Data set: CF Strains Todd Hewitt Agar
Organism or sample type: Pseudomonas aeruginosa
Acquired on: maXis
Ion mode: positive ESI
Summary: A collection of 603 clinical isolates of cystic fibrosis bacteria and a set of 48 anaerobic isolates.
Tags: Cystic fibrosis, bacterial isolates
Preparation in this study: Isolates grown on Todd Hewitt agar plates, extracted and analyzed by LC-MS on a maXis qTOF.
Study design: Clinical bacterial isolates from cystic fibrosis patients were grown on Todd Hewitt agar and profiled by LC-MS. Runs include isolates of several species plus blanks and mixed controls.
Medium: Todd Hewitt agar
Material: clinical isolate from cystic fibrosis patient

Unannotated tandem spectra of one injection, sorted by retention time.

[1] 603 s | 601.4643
strong (>30%): 601.4650
medium (5-30%): 96.9263 138.9035 175.0898 211.0929 266.1671 266.3065 269.2603 270.1908 281.8787 421.2577 422.2536 436.3314 544.3594 598.4376 598.8976 599.3661 599.4613

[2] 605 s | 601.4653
strong (>30%): 601.4650
medium (5-30%): 140.1130 171.0626 177.1346 180.0676 210.0472 233.1087 249.1869 269.1270 276.2041 296.0679 313.2101 322.1594 359.2056 429.3056 467.2234 473.0510 599.4543

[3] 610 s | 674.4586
strong (>30%): 294.1347 391.2813 421.2544 674.4550
medium (5-30%): 113.0633 171.0542 221.1199 221.1340 257.1089 293.1688 335.2211 350.1941 389.2469 392.2853 422.2727 477.3201 478.3069 671.4535

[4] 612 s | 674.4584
strong (>30%): 294.1322 335.2183 421.2491 674.4612
medium (5-30%): 87.0453 91.1191 157.1232 230.1154 250.1434 293.1766 295.1355 312.1420 391.2791 392.2770 422.3064 447.2532 562.3403 672.4503

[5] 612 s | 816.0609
strong (>30%): 116.0764 117.0903 157.1232 175.1326 186.1261 186.7979 206.1324 242.2751 244.1658 244.2321 291.2183 336.1485 459.3920 610.6885 675.4419 812.5269 813.5660 816.0555

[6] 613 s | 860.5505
strong (>30%): 860.5486
medium (5-30%): 116.0701 151.0900 199.1292 203.1245 234.1873 323.1811 326.1786 345.0900 378.1882 416.2340 435.2985 457.2818 471.2323 481.3101 496.3456 744.4561 858.5349

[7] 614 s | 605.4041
strong (>30%): 322.1652 493.2831 605.4008
medium (5-30%): 153.0894 234.1994 305.1703 323.1824 434.2939 435.2959 438.2025 460.2069 517.3343 528.3983 545.3776 547.2906 581.2967 602.4691 603.4083

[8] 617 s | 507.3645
strong (>30%): 507.3655
medium (5-30%): 107.0455 137.1357 189.0792 198.9666 235.1679 279.0426 282.1194 318.7826 370.0426 372.1641 380.0016 395.2365 396.2473 458.3069 475.3580 479.3539 505.3420

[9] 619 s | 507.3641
strong (>30%): 507.3629
medium (5-30%): 80.9507 89.0587 101.0579 123.0415 124.1185 174.9372 226.2424 252.0691 271.2373 284.0221 338.3719 381.2072 393.2245 395.2349 396.2295 504.2909 505.3318

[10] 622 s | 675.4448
strong (>30%): 177.1201 675.4438
medium (5-30%): 150.9502 200.1278 206.1366 215.1690 233.1814 244.1622 273.1873 293.2003 345.1831 386.2335 403.3194 479.0057 608.4250 617.2932 673.4787 673.5214

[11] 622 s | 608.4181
strong (>30%): 153.0924 225.0760 227.0895 547.3942 605.4012 606.4055 608.4160
medium (5-30%): 185.1005 207.0634 226.0744 300.1648 350.1986 432.2444 433.2495 434.2564 493.2681 496.2995 546.3826

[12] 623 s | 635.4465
strong (>30%): 521.3073 523.3237 633.4316 635.4467
medium (5-30%): 235.9751 247.0372 362.1822 363.1779 372.2924 391.1770 401.1537 461.2754 467.2033 468.1994 475.2919 507.2528 522.3214 524.3405

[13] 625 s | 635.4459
strong (>30%): 521.3057 633.4312 635.4464
medium (5-30%): 87.0569 149.1385 270.1868 283.2614 307.1030 314.2156 355.0754 371.3540 393.1914 409.1803 418.2831 442.8530 522.3154 523.3308 633.4986

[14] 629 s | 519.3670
strong (>30%): 519.3633
medium (5-30%): 107.0499 130.1594 133.1061 137.1384 162.9099 183.0168 225.1830 270.3125 277.1026 358.8257 398.3071 407.2415 408.2429 477.3201 516.3545 517.3464 517.3837

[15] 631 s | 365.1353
strong (>30%): 102.0905 138.9691 149.1316 158.9627 160.2058 184.1691 270.3019 285.3034 300.7825 305.1505 306.2058 309.1592 329.2667 363.1568

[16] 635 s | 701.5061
strong (>30%): 701.5074
medium (5-30%): 186.1301 203.1295 214.1345 264.1858 375.2065 376.1808 459.3173 487.3209 527.3790 545.3847 589.3799 590.3732 646.4484 698.4407 698.9550 699.4584 699.9675

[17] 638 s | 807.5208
strong (>30%): 807.5270
medium (5-30%): 146.1148 157.1207 166.1271 200.1317 217.0914 247.0726 253.0674 273.2184 372.1597 389.2367 417.2357 460.7735 466.3376 553.4270 631.4061 691.3543 805.5131

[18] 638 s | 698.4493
strong (>30%): 87.0460 117.0873 161.0522 185.1171 215.1537 235.1583 243.1604 264.1793 282.1857 288.1890 317.2789 375.9776 387.2303 402.7176 418.9917 559.5242 629.0955 680.4627

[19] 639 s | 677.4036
strong (>30%): 677.4020
medium (5-30%): 87.0420 118.0873 158.1236 214.1427 252.9118 282.3152 387.2459 449.2471 462.3355 466.3384 525.4072 551.3185 595.4645 653.4478 674.4745 675.4315 675.4976

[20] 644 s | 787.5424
strong (>30%): 727.5111 787.5447
medium (5-30%): 107.9542 133.0849 161.1177 277.1457 383.1033 438.1932 593.4073 594.4125 615.3891 705.5525 725.1257 728.5221 729.5326 784.1876 785.5106 786.0146

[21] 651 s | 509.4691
strong (>30%): 397.3203 509.4708
medium (5-30%): 108.9883 150.0589 239.1962 273.2252 283.3168 285.1784 324.2740 325.2127 339.2946 356.2730 363.8648 398.3256 421.3081 469.4330 484.4595 507.4379

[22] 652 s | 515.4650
strong (>30%): 513.5294 515.4682
medium (5-30%): 97.1197 159.0022 175.1778 176.1018 189.1310 208.9987 256.3145 257.3181 286.0273 287.1852 397.3849 412.4262 469.4182 469.4582 471.3814 473.3691

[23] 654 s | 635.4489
strong (>30%): 633.4305 635.4493
medium (5-30%): 521.3062 523.3255 525.3304
weak (<5%): 138.0520 207.0984 283.2990 337.1320 371.1574 410.1763 411.2028 416.9558 522.3083 522.3716 562.0328 632.4446 633.7042

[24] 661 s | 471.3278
strong (>30%): 471.3280
medium (5-30%): 69.0202 80.9488 165.0166 216.9212 227.1969 228.8418 252.9816 256.2520 306.2398 357.1470 372.1705 416.3218 427.2592 468.5588 469.3122 469.3842 469.4298

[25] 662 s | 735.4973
strong (>30%): 239.0908 733.4814 735.5004
medium (5-30%): 99.0830 193.0861 237.0695 240.0979 257.0992 257.1272 526.2637 563.3525 619.4097 673.4666 674.4578 675.4777 731.5332 732.4347 733.6377

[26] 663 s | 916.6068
strong (>30%): 916.6080
medium (5-30%): 131.0341 156.9287 204.0567 215.1361 336.9249 349.1891 360.2034 368.0175 378.1787 442.9664 480.2974 507.1512 545.9922 613.4275 762.4882 810.0931 914.6001

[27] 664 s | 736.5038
strong (>30%): 221.0821 239.0946 733.4846 734.5072 736.4990
medium (5-30%): 87.0629 125.0619 165.0941 169.1312 187.0812 211.0887 241.8610 257.1049 353.1713 599.5099 716.7378 732.5292 734.0196

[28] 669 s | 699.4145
strong (>30%): 699.4146
medium (5-30%): 90.9788 107.9647 133.0897 185.1282 186.1249 226.9557 311.2967 319.2120 331.2067 432.2965 461.9953 528.3524 675.4066 678.4167 690.9998 697.3793 697.6155

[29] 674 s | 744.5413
strong (>30%): 744.5419
medium (5-30%): 251.0939 269.1063 308.1519 572.3950 632.4127 682.5026 684.5229 685.5135 688.5110 742.5250
weak (<5%): 244.1380 305.1733 306.1305 577.5232 666.5298 683.5065 687.4849

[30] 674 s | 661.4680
strong (>30%): 661.4709
medium (5-30%): 158.9734 200.1158 208.8968 270.2181 298.2090 366.1611 371.1643 411.1610 477.3275 516.8749 549.3463 553.3549 590.4844 591.3929 603.4526 658.5077 659.5561
